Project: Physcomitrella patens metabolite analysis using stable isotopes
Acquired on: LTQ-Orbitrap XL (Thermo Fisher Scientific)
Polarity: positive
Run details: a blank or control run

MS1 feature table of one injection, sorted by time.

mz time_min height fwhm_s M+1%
494.812 1.11 1.3e4 9 -
301.888 1.11 4.8e3 14 -
237.938 1.11 2.9e3 99 -
186.981 1.14 6.1e3 34 -
111.522 1.14 5.7e3 34 -
408.787 1.14 4.8e3 34 -
197.684 1.14 4.5e3 27 -
578.955 1.14 2.8e3 18 -
557.172 1.22 3.0e3 139 -
228.986 1.26 1.2e4 168 -
168.484 1.26 2.9e3 37 -
158.958 1.30 1.1e4 46 -
684.203 1.30 2.8e3 83 -
158.965 1.33 1.3e4 25 -
186.952 1.33 1.3e4 25 -
158.000 1.33 8.2e3 37 -
182.982 1.33 5.7e3 57 -
227.978 1.33 2.9e3 44 -
110.522 1.45 1.7e4 56 -
234.947 1.45 9.7e3 154 -
179.064 1.45 5.7e3 245 -
197.680 1.45 4.8e3 46 -
236.184 1.45 4.5e3 71 -
472.436 1.45 2.8e3 100 -
146.063 1.45 2.7e3 23 -
160.007 1.49 4.4e3 16 -
243.978 1.49 3.3e3 78 -
240.181 1.49 3.1e3 144 -
158.971 1.53 4.3e3 16 -
186.941 1.53 2.9e3 84 -
579.034 1.64 3.1e3 21 -
197.677 1.64 3.0e3 63 -
579.057 1.68 3.1e3 23 -
188.619 1.68 2.9e3 71 -
117.935 1.68 2.7e3 99 -
141.954 1.72 3.2e3 74 -
187.953 1.72 2.9e3 117 -
176.922 1.76 2.9e3 16 -
238.918 1.76 2.9e3 64 -
579.203 1.76 2.8e3 16 -
